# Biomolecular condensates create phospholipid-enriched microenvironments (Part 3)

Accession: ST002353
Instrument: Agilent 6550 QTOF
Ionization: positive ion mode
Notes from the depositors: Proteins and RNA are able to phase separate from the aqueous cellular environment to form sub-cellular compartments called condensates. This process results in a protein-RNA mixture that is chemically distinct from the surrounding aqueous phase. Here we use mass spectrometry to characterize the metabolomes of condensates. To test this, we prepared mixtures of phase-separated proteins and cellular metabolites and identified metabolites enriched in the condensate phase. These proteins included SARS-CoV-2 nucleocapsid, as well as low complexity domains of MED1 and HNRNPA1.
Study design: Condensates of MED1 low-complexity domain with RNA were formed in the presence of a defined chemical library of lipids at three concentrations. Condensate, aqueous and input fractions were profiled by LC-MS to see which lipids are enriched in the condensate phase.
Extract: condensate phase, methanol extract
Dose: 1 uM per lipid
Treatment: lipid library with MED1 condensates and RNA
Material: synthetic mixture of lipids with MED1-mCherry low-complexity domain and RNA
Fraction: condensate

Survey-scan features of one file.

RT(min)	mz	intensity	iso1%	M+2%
2.54	150.076	2.0e4	-	-
2.54	934.641	1.9e4	-	-
2.54	250.180	1.8e4	-	-
2.55	254.175	4.1e4	-	-
2.55	236.165	2.4e4	-	-
2.59	198.149	2.8e4	-	-
2.59	788.606	2.1e4	-	-
2.60	920.684	2.2e4	-	-
2.64	151.097	3.7e4	-	-
2.64	283.226	2.3e4	-	-
2.65	257.176	1.9e4	-	-
2.67	241.180	2.9e4	-	-
2.67	263.234	2.7e4	-	-
2.67	277.250	2.3e4	-	-
2.67	213.150	2.2e4	-	-
2.67	285.207	1.9e4	-	-
2.69	307.300	2.8e4	-	-
2.70	227.165	2.6e4	-	-
2.70	213.185	2.5e4	-	-
2.70	203.106	1.9e4	-	-
2.72	223.206	4.3e4	-	-
2.72	291.265	3.0e4	-	-
2.72	61.039	2.6e4	-	-
2.72	279.161	2.3e4	-	-
2.72	121.051	2.2e4	-	-
2.73	247.093	4.5e4	-	-
2.73	111.054	3.7e4	-	-
2.73	209.155	2.8e4	-	-
2.73	227.200	2.7e4	-	-
2.75	218.104	3.2e4	-	-
2.75	747.565	2.6e4	-	-
2.75	134.081	2.4e4	-	-
2.75	219.175	2.1e4	-	-
2.75	432.239	1.9e4	-	-
2.77	177.092	2.3e4	-	-
2.80	143.082	3.5e4	-	-
2.83	992.745	2.8e4	-	-
2.83	122.096	2.1e4	-	-
2.83	901.238	1.8e4	-	-
2.85	217.105	2.2e4	-	-
2.87	250.144	1.9e4	-	-
2.88	89.070	2.7e4	-	-
2.88	253.169	2.0e4	-	-
2.90	59.060	1.9e4	-	-
2.92	351.230	2.8e4	-	-
2.92	832.636	2.3e4	-	-
2.95	292.199	3.0e4	-	-
2.97	353.237	2.5e4	-	-
2.97	238.153	2.5e4	-	-
2.97	208.178	2.5e4	-	-
2.97	269.220	2.1e4	-	-
2.97	227.174	2.0e4	-	-
2.98	149.032	2.5e4	-	-
2.98	263.241	2.1e4	-	-
3.00	227.209	2.1e4	-	-
3.00	338.351	1.8e4	-	-
3.00	250.153	1.7e4	-	-
3.02	237.230	3.0e4	-	-
3.02	213.194	2.1e4	-	-
3.02	219.183	2.1e4	-	-
3.02	241.190	2.0e4	-	-
3.02	59.066	1.8e4	-	-
3.05	296.114	3.5e4	-	-
3.05	241.224	2.3e4	-	-
3.07	121.051	4.2e4	-	-
3.07	269.256	2.1e4	-	-
3.08	260.174	4.7e4	-	-
3.10	259.139	3.6e4	-	-
3.12	279.215	2.8e4	-	-
3.12	933.190	2.3e4	-	-
3.12	307.208	2.0e4	-	-
3.13	905.697	2.7e4	-	-
3.13	122.103	2.2e4	-	-
3.20	143.089	3.9e4	-	-
3.21	129.073	4.2e4	-	-
3.21	220.178	4.1e4	-	-
3.21	266.220	3.9e4	-	-
3.21	177.096	2.6e4	-	-
3.21	876.662	2.4e4	-	-
3.31	149.024	2.1e4	-	-
3.31	238.145	2.0e4	-	-
3.33	261.133	2.9e4	-	-
3.35	219.176	1.9e4	-	-
3.35	931.193	1.8e4	-	-
3.36	834.616	3.9e4	-	-
3.36	208.170	2.3e4	-	-
3.36	241.217	1.9e4	-	-
3.38	111.055	2.3e4	-	-
3.38	209.157	2.2e4	-	-
3.38	227.202	1.9e4	-	-
3.41	186.077	2.5e4	-	-
3.43	89.071	2.6e4	-	-
3.45	170.118	3.1e4	-	-
3.46	744.555	3.4e4	-	-
3.46	291.263	2.1e4	-	-
3.48	232.119	2.6e4	-	-
3.50	716.524	4.5e4	-	-
3.54	717.526	1.9e4	-	-
3.60	718.537	2.3e4	-	-
3.63	690.507	4.2e4	-	-
3.63	920.688	2.2e4	-	-
3.66	190.091	2.9e4	-	-
3.69	122.096	2.3e4	-	-
3.78	878.641	2.6e4	-	-
3.79	60.044	4.4e4	-	-
3.84	127.015	3.2e4	-	-
3.86	305.157	2.0e4	-	-
3.98	247.128	3.1e4	-	-
3.98	993.749	2.5e4	-	-
4.03	992.746	4.3e4	-	-
4.03	291.264	2.1e4	-	-
4.04	260.166	4.7e4	-	-
4.04	129.066	4.6e4	-	-
4.12	149.024	2.1e4	-	-
4.19	236.097	2.3e4	-	-
4.19	353.233	2.1e4	-	-
4.21	296.106	4.0e4	-	-
4.21	964.715	1.9e4	-	-
4.27	194.103	2.7e4	-	-
4.31	208.119	4.2e4	-	-
4.32	149.023	2.0e4	-	-
4.47	136.062	2.0e4	-	-
4.55	122.096	2.0e4	-	-
4.59	1037.775	2.1e4	-	-
4.64	1036.772	3.7e4	-	-
4.85	266.212	4.6e4	-	-
4.88	353.233	1.9e4	-	-
4.93	291.263	2.0e4	-	-
5.17	215.103	4.0e4	-	-
5.23	340.260	1.9e4	-	-
5.27	1080.798	4.2e4	59	-
5.27	549.417	3.1e4	63	-
5.35	730.538	1.7e4	-	-
5.37	371.228	2.6e4	-	-
5.43	368.255	1.9e4	-	-
5.45	982.597	2.7e4	-	-
5.46	122.096	1.9e4	-	-
5.48	704.523	2.4e4	-	-
5.50	1052.766	1.9e4	-	-
5.93	557.415	3.1e4	-	-
5.93	1096.793	2.4e4	-	-
6.09	368.255	1.8e4	-	-
6.16	1168.850	4.2e4	71	-
6.32	219.174	4.6e4	-	-
6.32	579.428	4.3e4	64	-
6.32	1140.819	1.9e4	-	-
6.39	429.369	2.4e4	-	-
6.41	208.170	3.2e4	-	-
6.41	268.133	2.5e4	-	-
6.41	502.171	2.4e4	-	-
6.54	1212.875	3.1e4	70	-
6.57	921.243	3.1e4	-	-
6.57	317.056	1.9e4	-	-
6.72	368.255	1.8e4	-	-
6.74	282.207	2.0e4	-	-
6.75	190.091	1.9e4	-	-
6.79	130.159	2.3e4	-	-
6.84	302.197	1.7e4	-	-
6.85	1256.903	2.2e4	-	-
6.87	275.175	2.4e4	-	-
7.04	249.108	3.7e4	-	-
7.15	901.237	3.6e4	-	-
7.17	609.145	3.6e4	-	-
7.23	173.092	2.4e4	-	-
7.27	279.198	3.1e4	-	-
7.37	368.255	1.8e4	-	-
7.47	458.254	2.0e4	-	-
7.48	120.081	2.8e4	-	-
7.58	372.078	2.0e4	-	-
7.63	182.081	2.6e4	-	-
7.68	125.107	2.0e4	-	-
7.68	220.170	1.7e4	-	-
7.68	236.166	1.5e4	-	-
7.70	139.122	1.8e4	-	-
7.73	321.315	1.7e4	-	-
7.75	427.389	3.2e4	-	-
7.78	188.091	1.6e4	-	-
7.78	566.428	1.5e4	-	-
7.81	689.493	3.7e4	74	-
7.85	155.081	2.0e4	-	-
7.88	148.097	2.6e4	-	-
7.88	176.095	1.4e4	-	-
7.90	275.111	1.5e4	-	-
7.90	323.135	1.4e4	-	-
7.91	150.059	4.2e4	-	-
7.91	239.164	1.3e4	-	-
7.93	629.152	3.2e4	-	-
7.93	253.135	1.4e4	-	-
7.95	86.096	4.4e4	-	-
7.95	442.282	4.2e4	-	-
7.95	408.275	3.8e4	-	-
7.95	456.296	3.7e4	-	-
7.95	425.284	3.2e4	-	-
7.95	441.297	2.1e4	-	-
7.96	323.184	1.3e4	-	-
7.98	331.054	2.2e4	-	-
7.98	267.158	1.4e4	-	-
8.00	149.060	1.3e4	-	-
8.01	138.091	3.0e4	-	-
8.01	321.315	2.1e4	-	-
